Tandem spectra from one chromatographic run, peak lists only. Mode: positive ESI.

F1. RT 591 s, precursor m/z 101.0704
101.0715	999

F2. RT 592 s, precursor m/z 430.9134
90.9740	353
121.0684	121
158.9628	433
184.9674	97
188.0977	130
198.9172	115
208.8885	65
226.9499	999
227.9599	117
228.9605	76
263.3079	113
294.9221	95
295.1010	124
296.9021	65
311.2891	95
327.2198	87
355.1008	95
358.9734	74
361.0101	102
362.9156	104
363.7840	106
371.8319	95
380.9838	74
397.7836	119
428.2921	89
429.2067	69
429.2528	74
429.3372	67

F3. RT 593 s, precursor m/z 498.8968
90.9760	268
95.0268	101
108.9551	86
158.9663	388
159.9713	82
184.8836	70
213.9641	148
226.9498	999
227.9561	72
232.9057	64
252.8758	100
286.0457	96
289.1370	88
291.1483	82
296.9329	79
320.8752	106
357.7541	72
362.9220	82
364.9451	64
419.2167	105
421.4256	127
422.9737	67
427.7911	76
430.9010	77
434.2707	76
452.4886	141
455.1198	86
496.5925	69

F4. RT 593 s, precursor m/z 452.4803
181.9545	401
184.1761	333
189.2063	56
190.0220	333
191.0675	231
200.1218	356
200.1968	412
216.9256	181
226.8747	384
226.9556	113
228.2271	322
228.2511	231
249.9122	220
257.2721	220
284.2866	220
286.9743	248
289.9014	175
371.1614	164
383.1403	254
383.1948	333
410.4390	152
413.1741	429
450.2775	158
452.4796	999

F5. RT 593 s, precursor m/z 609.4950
156.9211	387
200.9495	612
206.1337	349
216.8964	279
226.9436	559
232.8966	295
232.9421	408
254.2012	344
255.2323	301
260.8942	328
305.3256	317
306.8593	392
309.2598	285
327.0795	269
335.2041	317
371.2227	338
399.2599	290
472.9026	322
549.0569	306
561.3569	392
577.3510	279
606.4846	328
606.5273	408
606.6938	322
607.4383	301
607.4726	290
607.5215	306
609.5026	999

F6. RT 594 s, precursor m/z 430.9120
90.9787	367
144.9977	105
158.9615	229
197.0998	98
226.8486	60
226.9526	999
226.9916	113
227.9581	129
252.8854	78
270.0611	98
284.1335	98
294.9411	105
296.9477	56
297.2698	78
308.9604	93
362.9156	151
363.9484	65
396.2997	78
412.1984	60
415.2552	111
416.2523	62
417.1247	105
428.3027	82
429.2083	58
429.2518	129
429.3051	142
429.3318	185
429.4101	94

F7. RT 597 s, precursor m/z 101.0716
79.0176	762
88.0239	704
88.0710	131
88.8844	53
89.0025	363
92.9518	379
97.0259	368
98.0062	400
101.0683	999

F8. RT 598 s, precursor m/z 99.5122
74.9394	156
79.0187	343
84.9464	126
87.0031	684
88.0038	445
88.0205	234
89.0000	150
92.9459	132
96.0109	315
97.0087	999
97.0283	201
98.0051	652

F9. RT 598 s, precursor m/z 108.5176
77.0204	265
77.9934	221
87.0038	999
90.9483	233
96.0108	815
97.0101	221
97.0258	100
98.0127	955
98.9245	100
99.0135	269
100.9895	169
103.9555	221

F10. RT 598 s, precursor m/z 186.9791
98.0545	193
100.9577	152
101.9614	668
102.9705	243
107.8999	179
115.9705	190
117.9773	155
118.9436	149
118.9653	588
119.9746	461
121.9762	149
126.9929	210
127.9852	152
129.0238	171
129.9699	295
131.9718	210
132.9666	160
142.9912	185
145.9550	662
146.9528	188
147.9519	251
163.0114	152
163.9650	698
163.9906	160
164.9726	182
177.0230	276
178.9936	179
181.9724	999

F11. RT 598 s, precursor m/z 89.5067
77.9952	202
79.0169	587
82.8760	89
86.0031	171
87.0050	999
87.9571	214

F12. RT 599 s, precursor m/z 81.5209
78.9567	127
79.0180	999

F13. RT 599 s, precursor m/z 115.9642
86.9533	346
92.9574	488
97.0513	590
98.9858	71
108.9639	440
113.9564	370
115.9648	999

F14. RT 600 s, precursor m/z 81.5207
79.0176	999
79.8919	25
80.0164	128

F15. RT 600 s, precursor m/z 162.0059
79.1015	545
84.9596	772
92.9496	699
97.9875	436
100.0387	200
113.9625	445
113.9859	400
114.9515	745
115.9613	436
115.9768	209
117.9568	418
117.9741	436
118.9715	463
125.9777	154
127.9780	381
130.9432	400
137.9660	381
139.9837	327
143.9966	999
144.9712	472
145.9566	500
148.9777	663
151.9782	518
155.9841	463
157.9892	536
162.0072	390

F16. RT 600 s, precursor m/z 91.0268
79.0182	414
81.0152	54
88.0232	999
88.0801	21
88.9966	53
89.0266	63
91.0303	74

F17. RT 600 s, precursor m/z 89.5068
77.9991	188
79.0170	938
83.9980	87
87.0048	999
88.0024	271

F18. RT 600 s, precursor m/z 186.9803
84.9572	390
90.1254	254
100.9302	356
101.9622	227
114.9713	220
118.9421	492
118.9675	424
119.9756	779
127.9780	223
128.9466	227
128.9681	435
135.9491	409
135.9746	216
141.9843	288
142.9653	314
145.9288	639
145.9540	299
150.0606	231
159.9667	303
162.0527	220
163.9387	549
163.9651	556
164.9698	235
165.0807	257
166.1321	235
181.9521	999
182.9538	238
183.9473	250

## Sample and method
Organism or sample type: Homo sapiens
Mass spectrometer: maXis
This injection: material: skin swab, pinky finger; method: C18 reverse phase, ESI positive, maXis Impact HD; extract: ethanol-water (1:1)
Title: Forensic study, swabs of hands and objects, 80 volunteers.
